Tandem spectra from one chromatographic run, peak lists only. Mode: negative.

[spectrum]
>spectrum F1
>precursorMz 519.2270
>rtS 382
m/z,Intensität %
89.027,10
101.027,10
111.054,10
114.055,100
119.032,16
154.060,90
155.072,10
183.077,10
210.125,10
214.052,26
254.100,10
298.141,44
399.057,16
475.209,16

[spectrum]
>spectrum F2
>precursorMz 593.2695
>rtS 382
m/z,Intensität %
113.037,8
114.058,8
130.088,39
196.072,5
210.085,5
227.102,16
236.107,5
298.136,8
327.173,45
328.162,5
348.125,5
462.162,5
475.209,5
593.263,100

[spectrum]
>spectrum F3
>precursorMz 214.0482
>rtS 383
m/z,Intensität %
78.961,100
140.016,13
153.002,3

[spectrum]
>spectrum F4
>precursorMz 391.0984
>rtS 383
m/z,Intensität %
78.961,12
93.046,4
137.036,4
140.011,35
152.997,16
154.064,85
205.050,3
214.046,100
367.107,29

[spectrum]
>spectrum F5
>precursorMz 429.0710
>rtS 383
m/z,Intensität %
59.011,7
78.957,7
89.022,7
89.030,7
101.021,13
109.046,7
140.004,13
149.049,13
154.060,33
179.061,13
192.030,13
214.046,100
331.086,13
369.191,26

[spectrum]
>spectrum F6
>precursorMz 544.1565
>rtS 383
m/z,Intensität %
140.008,3
154.062,6
189.066,3
214.044,12
236.029,3
324.044,6
351.021,3
365.961,3
366.111,6
367.102,100
368.085,3
368.106,9
389.072,3
544.150,12

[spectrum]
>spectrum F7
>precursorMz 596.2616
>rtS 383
m/z,Intensität %
134.049,3
144.079,3
154.066,3
213.118,3
213.132,6
214.050,15
228.094,3
308.090,3
308.105,3
367.099,19
381.092,3
544.169,6
566.276,3
596.258,100

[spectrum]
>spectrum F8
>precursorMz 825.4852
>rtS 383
m/z,Intensität %
154.064,6
214.048,6
367.096,6
383.105,13
383.124,13
596.244,6
596.278,6
781.405,13
781.429,31
781.460,42
781.495,13
782.454,13
825.475,100

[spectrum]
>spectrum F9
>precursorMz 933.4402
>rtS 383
m/z,Intensität %
214.036,8
391.081,8
778.113,8
781.429,8
781.452,15
825.378,8
825.459,45
825.483,45
825.507,15
889.366,8
933.429,100

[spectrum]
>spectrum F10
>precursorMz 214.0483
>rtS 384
m/z,Intensität %
78.961,100
140.011,12
152.995,4

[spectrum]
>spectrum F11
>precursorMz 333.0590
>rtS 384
m/z,Intensität %
78.960,59
93.046,3
96.970,14
153.000,14
154.060,6
171.005,100
213.015,3
255.026,5
273.029,3
273.043,3

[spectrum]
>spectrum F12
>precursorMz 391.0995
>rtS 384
m/z,Intensität %
78.958,9
110.070,2
137.034,3
140.014,24
152.998,15
154.060,70
171.006,4
214.046,100

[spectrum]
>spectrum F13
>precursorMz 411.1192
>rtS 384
m/z,Intensität %
78.956,5
93.045,2
136.046,2
137.036,4
140.009,21
152.998,10
154.060,55
214.044,100
215.050,2

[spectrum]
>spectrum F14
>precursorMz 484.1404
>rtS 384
m/z,Intensität %
78.958,2
140.013,5
152.997,2
214.048,100
269.016,4

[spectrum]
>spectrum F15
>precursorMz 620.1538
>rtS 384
m/z,Intensität %
78.955,2
134.051,4
140.008,2
152.995,7
176.032,2
214.046,100
215.050,4
248.051,2
267.099,2
269.018,4
367.107,9
383.105,35
384.115,4
620.150,17

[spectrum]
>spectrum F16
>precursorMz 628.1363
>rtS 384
m/z,Intensität %
154.064,67
155.065,2
214.044,95
215.055,2
331.091,2
337.979,2
383.105,7
383.122,2
391.098,100
392.101,5
392.182,5
451.068,9
621.144,5
628.132,5

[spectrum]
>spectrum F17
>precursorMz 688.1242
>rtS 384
m/z,Intensität %
214.048,83
391.092,4
451.086,100
452.086,2
473.266,2
688.128,9

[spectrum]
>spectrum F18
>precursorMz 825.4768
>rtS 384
m/z,Intensität %
78.957,3
152.993,5
214.046,74
215.061,5
390.028,3
391.092,3
451.092,94
452.080,5
452.098,5
688.114,8
778.995,5
781.464,63
782.443,8
825.483,100

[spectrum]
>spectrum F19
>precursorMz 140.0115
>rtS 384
m/z,Intensität %
78.956,100

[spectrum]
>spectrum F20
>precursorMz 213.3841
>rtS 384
m/z,Intensität %
78.958,100
140.011,13
152.997,4

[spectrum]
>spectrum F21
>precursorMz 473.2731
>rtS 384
m/z,Intensität %
140.011,8
152.995,4
214.048,100
443.257,7
455.271,3
473.272,15

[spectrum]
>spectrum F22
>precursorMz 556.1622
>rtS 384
m/z,Intensität %
140.009,4
214.046,100

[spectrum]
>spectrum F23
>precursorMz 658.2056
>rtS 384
m/z,Intensität %
140.013,2
214.048,100

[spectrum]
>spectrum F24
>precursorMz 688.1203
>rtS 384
m/z,Intensität %
214.046,94
451.083,100
452.083,2
473.257,2
688.125,9

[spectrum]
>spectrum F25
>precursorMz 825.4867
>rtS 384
m/z,Intensität %
214.052,88
451.080,100
452.077,4
473.248,3
473.269,4
568.109,3
588.072,3
588.096,3
688.125,8
703.995,3
781.448,32
782.478,3
825.483,73

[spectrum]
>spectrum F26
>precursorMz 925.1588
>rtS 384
m/z,Intensität %
214.048,8
451.086,54
452.095,1
688.132,11
825.455,1
925.157,100

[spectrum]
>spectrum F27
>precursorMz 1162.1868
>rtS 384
m/z,Intensität %
214.050,5
451.089,28
452.068,1
452.092,1
688.132,7
689.117,1
781.464,1
825.475,1
922.241,1
925.149,21
926.158,2
926.200,1
1158.503,1
1162.193,100

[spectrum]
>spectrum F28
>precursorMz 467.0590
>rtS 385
m/z,Intensität %
78.958,4
87.007,5
140.011,10
152.997,8
214.048,100

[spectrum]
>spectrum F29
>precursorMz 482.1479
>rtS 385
m/z,Intensität %
116.070,4
128.038,4
140.011,13
152.993,5
214.046,100
223.107,4
227.111,4
245.110,12
267.097,68

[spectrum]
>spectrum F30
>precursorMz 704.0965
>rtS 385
m/z,Intensität %
214.044,59
215.052,4
390.017,3
451.080,100
466.975,3
467.042,3
467.069,6
644.094,4
666.059,3
704.088,4

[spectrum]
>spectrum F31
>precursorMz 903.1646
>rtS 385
m/z,Intensität %
214.048,6
214.067,2
451.077,16
452.092,2
473.064,2
627.052,5
666.092,2
666.121,5
688.128,39
688.172,2
689.102,5
782.065,2
842.126,2
903.168,100

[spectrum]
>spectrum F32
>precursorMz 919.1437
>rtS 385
m/z,Intensität %
214.046,47
451.071,47
467.051,31
581.968,16
643.021,31
666.136,62
682.107,78
688.095,77
688.128,99
704.043,31
704.069,62
858.079,47
903.155,100
904.152,31

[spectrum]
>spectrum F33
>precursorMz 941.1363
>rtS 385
m/z,Intensität %
214.042,26
451.083,69
452.086,5
467.063,14
688.124,69
689.116,5
696.910,3
704.043,3
704.088,6
903.130,3
903.159,3
919.098,3
919.128,5
941.137,100

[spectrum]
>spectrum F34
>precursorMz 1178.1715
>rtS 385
m/z,Intensität %
78.958,1
152.991,1
214.048,6
451.071,21
467.045,4
467.081,2
688.128,13
689.102,1
704.088,2
903.121,1
925.149,26
925.183,24
941.142,11
1178.175,100

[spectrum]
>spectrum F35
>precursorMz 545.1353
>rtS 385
m/z,Intensität %
140.013,9
152.997,4
214.048,100
451.089,2

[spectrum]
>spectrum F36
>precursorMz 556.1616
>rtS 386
m/z,Intensität %
140.009,2
214.048,100
215.050,2

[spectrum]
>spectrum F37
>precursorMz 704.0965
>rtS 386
m/z,Intensität %
140.013,2
214.046,100
449.675,2
451.086,44
467.051,3

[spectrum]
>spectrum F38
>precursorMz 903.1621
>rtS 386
m/z,Intensität %
214.048,17
451.083,17
452.083,1
467.017,1
467.069,1
473.037,1
474.058,1
627.044,4
666.125,7
666.154,3
688.110,64
689.076,3
689.109,9
903.168,100

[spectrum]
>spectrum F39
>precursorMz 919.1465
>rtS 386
m/z,Intensität %
214.052,3
451.077,7
621.074,3
643.039,3
666.103,4
666.125,3
682.096,7
688.113,5
704.062,4
704.095,7
903.130,4
903.180,7
903.201,4
919.145,100

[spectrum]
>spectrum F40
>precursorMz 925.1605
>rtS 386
m/z,Intensität %
214.048,9
451.086,51
452.095,2
688.121,14
925.153,100

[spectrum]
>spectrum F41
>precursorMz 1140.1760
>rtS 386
m/z,Intensität %
214.044,15
451.083,93
452.074,4
688.113,14
688.154,3
903.138,4
919.141,3
922.232,3
925.166,100
926.140,3
926.145,4

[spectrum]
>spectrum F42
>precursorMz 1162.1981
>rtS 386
m/z,Intensität %
214.048,1
451.086,3
688.124,6
925.170,11
926.136,1
926.183,1
1140.215,1
1158.522,1
1162.193,100

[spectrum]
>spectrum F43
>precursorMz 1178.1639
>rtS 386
m/z,Intensität %
214.046,5
451.074,3
688.091,10
688.117,5
704.110,2
922.253,2
925.157,29
926.132,3
941.094,2
941.120,3
1162.212,19
1163.190,2
1163.218,2
1178.175,100

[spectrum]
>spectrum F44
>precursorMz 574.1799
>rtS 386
m/z,Intensität %
78.959,3
88.034,3
89.024,3
102.056,6
128.030,9
140.013,3
152.986,3
214.046,100
215.040,3
359.112,6

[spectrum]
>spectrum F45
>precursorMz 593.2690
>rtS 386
m/z,Intensität %
113.035,10
130.083,40
150.041,20
163.062,10
214.038,10
214.050,15
227.109,20
327.170,100
328.160,15
344.035,10
348.118,10
379.090,10
462.150,10
588.106,25

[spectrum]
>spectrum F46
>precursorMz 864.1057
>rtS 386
m/z,Intensität %
214.048,80
390.020,60
390.034,20
391.089,20
451.080,80
627.052,40
627.073,20
628.129,20
649.021,20
688.136,60
710.096,20
719.281,20
803.027,40
864.096,100

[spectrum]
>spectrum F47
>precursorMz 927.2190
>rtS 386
m/z,Intensität %
78.957,8
214.044,24
215.061,16
390.023,16
391.112,16
451.080,100
451.125,16
452.078,39
453.085,78
454.087,16
674.065,8
689.135,39
690.139,39
712.078,16

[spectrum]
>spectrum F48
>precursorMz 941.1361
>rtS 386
m/z,Intensität %
214.048,19
451.086,73
452.057,2
453.076,2
453.097,3
467.051,16
688.110,51
689.095,3
689.109,3
704.058,2
704.092,6
818.997,2
927.163,4
941.133,100

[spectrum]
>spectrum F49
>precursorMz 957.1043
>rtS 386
m/z,Intensität %
214.046,51
451.086,100
452.078,15
452.095,15
467.054,15
680.985,15
688.095,30
688.117,30
688.151,23
704.077,23
704.107,30
705.091,15
721.049,15
941.103,38

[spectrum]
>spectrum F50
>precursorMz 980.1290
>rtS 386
m/z,Intensität %
214.040,6
451.074,23
506.059,12
688.081,12
704.103,12
743.046,12
743.103,23
805.956,12
805.980,18
806.012,12
919.060,12
941.125,12
941.155,12
980.131,100

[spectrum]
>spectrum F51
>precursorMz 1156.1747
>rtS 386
m/z,Intensität %
451.077,40
506.049,20
682.078,20
765.062,20
880.063,40
880.092,40
903.143,40
903.160,40
903.164,20
903.193,20
919.120,80
919.150,100
941.121,60
980.131,40

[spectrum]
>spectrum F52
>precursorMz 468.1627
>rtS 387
m/z,Intensität %
59.014,8
78.961,6
100.045,6
101.025,6
107.051,4
119.032,6
140.013,17
141.012,4
154.001,6
214.046,100
215.055,53
216.063,4
247.074,20
453.145,8

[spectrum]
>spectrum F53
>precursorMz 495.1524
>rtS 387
m/z,Intensität %
59.014,5
89.024,5
101.022,5
118.049,5
119.036,12
140.009,7
142.047,9
152.998,5
154.062,31
190.069,5
214.046,100
215.051,5
242.880,7
280.102,33

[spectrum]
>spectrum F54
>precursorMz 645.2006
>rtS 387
m/z,Intensität %
187.066,3
214.046,12
364.133,3
378.149,4
408.161,100
645.193,10

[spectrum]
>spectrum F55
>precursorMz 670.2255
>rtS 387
m/z,Intensität %
212.106,4
214.046,9
295.145,5
299.081,6
313.155,4
391.100,2
408.164,16
415.186,11
433.188,100
434.180,2
434.195,4
487.175,4
517.186,2
670.233,11

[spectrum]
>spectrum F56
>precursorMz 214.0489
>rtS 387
m/z,Intensität %
78.961,100
140.013,12
153.002,3

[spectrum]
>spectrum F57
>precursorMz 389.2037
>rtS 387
m/z,Intensität %
78.958,100
140.016,23
152.996,11
214.044,2
215.155,3

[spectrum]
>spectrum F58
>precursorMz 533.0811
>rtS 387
m/z,Intensität %
78.956,6
118.051,6
140.009,11
152.995,11
154.052,6
214.042,100
215.155,6
296.099,6
317.974,6
337.976,6
391.047,6
451.089,17

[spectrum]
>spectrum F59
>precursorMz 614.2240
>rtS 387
m/z,Intensität %
131.054,33
214.050,100
231.068,33
296.041,33
361.018,33
376.056,33
393.204,33
451.083,33
473.055,33

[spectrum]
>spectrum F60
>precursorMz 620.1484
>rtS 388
m/z,Intensität %
134.042,6
214.044,72
247.003,3
248.058,9
383.031,3
383.116,100
383.157,3
384.115,6
405.072,6
405.103,6
614.187,6
614.205,9
614.288,6
620.156,44

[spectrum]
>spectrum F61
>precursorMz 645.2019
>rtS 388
m/z,Intensität %
143.050,3
157.061,2
187.078,15
214.052,10
321.132,4
364.127,2
378.138,2
408.007,2
408.164,100
409.155,2
645.203,8

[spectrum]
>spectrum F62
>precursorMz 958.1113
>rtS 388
m/z,Intensität %
214.046,50
299.078,25
415.180,50
433.176,75
433.200,100
451.083,50
484.031,50
670.211,25
670.233,25
670.273,25
721.075,100
743.095,75
898.044,50
898.128,50

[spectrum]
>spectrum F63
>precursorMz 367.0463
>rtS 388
m/z,Intensität %
118.046,17
154.057,50
161.046,33
165.967,50
167.982,50
170.005,33
179.053,17
179.066,17
187.043,100
191.977,17
193.980,33
195.989,17
205.060,67
213.993,50

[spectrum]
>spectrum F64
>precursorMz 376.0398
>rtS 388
m/z,Intensität %
78.961,28
117.012,14
137.038,14
140.013,28
152.991,14
153.002,28
154.064,28
187.041,14
195.997,28
205.044,28
214.023,14
214.048,100
321.036,14
367.101,57

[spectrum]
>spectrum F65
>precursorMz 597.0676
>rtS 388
m/z,Intensität %
96.012,19
115.087,12
153.068,12
179.046,63
195.072,12
202.071,12
212.104,100
214.046,95
295.142,63
299.076,19
299.090,19
313.144,19
313.167,19
360.026,59

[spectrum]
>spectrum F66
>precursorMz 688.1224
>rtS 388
m/z,Intensität %
214.048,100
215.055,4
328.035,6
337.044,4
451.086,97
452.077,6
553.042,4
634.052,6
634.066,6

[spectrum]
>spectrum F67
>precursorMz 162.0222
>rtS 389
m/z,Intensität %
73.031,100
99.921,25

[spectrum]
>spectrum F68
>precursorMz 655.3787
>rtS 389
m/z,Intensität %
111.023,19
134.046,19
174.974,6
214.046,12
305.020,19
328.035,19
462.060,12
499.028,12
522.029,19
544.019,12
611.349,100
612.375,12
634.052,31
655.376,31

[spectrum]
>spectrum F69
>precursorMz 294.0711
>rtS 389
m/z,Intensität %
73.029,41
93.045,14
117.021,100
137.036,14
154.057,41

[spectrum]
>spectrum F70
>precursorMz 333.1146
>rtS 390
m/z,Intensität %
73.029,9
78.958,64
93.045,4
94.042,4
96.967,9
117.020,9
136.056,4
137.038,4
152.993,13
154.060,22
155.065,18
156.071,13
171.006,100
213.017,9

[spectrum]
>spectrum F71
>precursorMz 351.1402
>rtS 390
m/z,Intensität %
78.962,30
93.043,10
108.054,10
131.087,20
154.060,100
155.070,20
170.995,10
171.006,20
188.945,10
289.072,10

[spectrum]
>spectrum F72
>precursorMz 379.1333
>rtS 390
m/z,Intensität %
115.038,15
131.075,15
136.054,15
137.039,15
140.083,15
143.042,15
145.062,15
154.059,59
158.093,15
184.078,30
202.081,100
221.064,15
333.063,15

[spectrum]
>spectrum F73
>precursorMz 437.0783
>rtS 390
m/z,Intensität %
41.997,25
99.049,25
100.039,25
105.996,25
126.059,25
140.016,25
144.047,25
154.064,75
157.066,75
165.067,25
176.033,25
183.071,50
227.066,100
261.051,50

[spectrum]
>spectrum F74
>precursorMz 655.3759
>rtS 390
m/z,Intensität %
111.020,20
134.046,10
154.057,5
192.995,5
211.000,5
214.056,10
305.010,10
328.040,15
408.158,15
462.033,10
520.992,10
522.035,15
611.353,100
655.369,26

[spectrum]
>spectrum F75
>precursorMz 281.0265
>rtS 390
m/z,Intensität %
41.998,29
64.950,29
74.007,100
84.043,15
86.030,29
116.016,29
120.015,29
128.030,15
137.036,15
151.985,15
154.062,59
162.009,15
217.104,15

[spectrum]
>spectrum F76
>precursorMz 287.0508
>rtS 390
m/z,Intensität %
59.012,100
78.956,100
125.002,100
128.038,50
137.031,50
140.088,50
151.980,50
227.204,50
287.052,50

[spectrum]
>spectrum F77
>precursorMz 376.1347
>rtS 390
m/z,Intensität %
59.015,40
64.954,20
96.013,80
137.034,20
137.052,20
138.041,20
154.057,100
155.046,60
176.037,20
177.043,20
179.048,80
238.078,60

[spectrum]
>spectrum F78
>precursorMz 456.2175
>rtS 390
m/z,Intensität %
114.053,25
115.049,25
126.021,25
154.053,25
155.046,25
176.045,50
185.057,25
256.096,25
269.112,25
299.124,25
340.204,25
375.084,50
438.198,25
456.222,100

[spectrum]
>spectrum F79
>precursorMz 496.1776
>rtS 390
m/z,Intensität %
154.062,100
155.067,2

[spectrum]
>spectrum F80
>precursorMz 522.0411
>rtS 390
m/z,Intensität %
78.957,11
89.020,6
96.968,11
134.044,11
154.064,100
174.982,22
211.002,22
221.063,11
328.038,22
346.047,11
408.016,17
424.065,11
426.018,11
522.044,11

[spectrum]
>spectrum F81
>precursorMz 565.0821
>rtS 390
m/z,Intensität %
134.041,80
134.052,100
154.055,20
174.976,20
176.050,20
179.057,20
192.993,40
214.050,40
328.015,20
328.040,60
388.013,20
388.030,20
490.010,20

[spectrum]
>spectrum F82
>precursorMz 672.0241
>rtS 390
m/z,Intensität %
111.016,10
134.044,10
287.004,5
305.005,5
305.020,5
328.043,10
375.067,10
408.008,5
422.929,10
522.044,5
552.114,10
565.333,5
628.164,5
672.016,100

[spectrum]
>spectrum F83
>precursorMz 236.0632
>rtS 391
m/z,Intensität %
41.998,9
59.011,9
67.027,9
71.012,9
72.991,9
78.961,72
81.043,27
81.052,9
93.046,44
118.043,18
136.056,18
137.034,44
154.064,100
176.045,18

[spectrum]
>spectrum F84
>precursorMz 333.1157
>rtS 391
m/z,Intensität %
78.958,94
93.045,11
96.967,4
110.044,4
110.076,7
134.044,11
152.997,27
154.060,55
155.061,18
156.067,24
171.006,100
188.937,7
213.011,11
315.044,7

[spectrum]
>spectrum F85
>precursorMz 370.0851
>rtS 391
m/z,Intensität %
59.014,34
71.012,23
72.997,69
73.032,46
85.033,91
89.023,57
101.022,34
103.005,46
113.022,74
131.035,23
154.060,100
157.011,23
176.045,34
193.040,86

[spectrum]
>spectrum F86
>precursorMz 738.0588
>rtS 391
m/z,Intensität %
274.971,13
281.086,13
346.042,13
428.940,13
542.051,13
542.977,13
635.029,27
656.045,100
657.042,27
677.992,27
678.025,40
679.039,13
738.055,27

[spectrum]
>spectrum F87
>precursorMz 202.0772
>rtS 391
m/z,Intensität %
58.032,50
59.014,50
68.051,100
73.039,100
74.029,50
96.041,50
109.041,50
116.075,100
118.054,50
128.035,50
140.073,50
140.084,50
145.057,50
145.072,50

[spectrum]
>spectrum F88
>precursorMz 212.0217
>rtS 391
m/z,Intensität %
68.055,12
72.006,12
80.035,12
93.046,100
109.046,12
110.070,12
137.038,24
142.050,12
154.060,60

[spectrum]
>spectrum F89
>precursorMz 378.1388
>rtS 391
m/z,Intensität %
59.013,33
93.043,33
128.033,33
143.045,67
154.060,100
155.056,67
155.063,33
155.072,33
207.130,33

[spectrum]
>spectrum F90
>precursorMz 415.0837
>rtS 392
m/z,Intensität %
72.995,100
151.042,33
154.062,67
176.046,33
179.048,33
252.028,33
295.121,33
375.057,33
385.055,33

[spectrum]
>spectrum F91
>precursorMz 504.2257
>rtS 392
m/z,Intensität %
96.002,25
134.046,75
154.064,75
176.043,75
186.116,25
259.079,25
299.081,50
299.103,25
328.048,100
384.167,25
384.187,25
397.153,25
486.213,25

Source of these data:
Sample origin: Homo sapiens
Instrument: ABI Sciex 6600 TripleTOF
Study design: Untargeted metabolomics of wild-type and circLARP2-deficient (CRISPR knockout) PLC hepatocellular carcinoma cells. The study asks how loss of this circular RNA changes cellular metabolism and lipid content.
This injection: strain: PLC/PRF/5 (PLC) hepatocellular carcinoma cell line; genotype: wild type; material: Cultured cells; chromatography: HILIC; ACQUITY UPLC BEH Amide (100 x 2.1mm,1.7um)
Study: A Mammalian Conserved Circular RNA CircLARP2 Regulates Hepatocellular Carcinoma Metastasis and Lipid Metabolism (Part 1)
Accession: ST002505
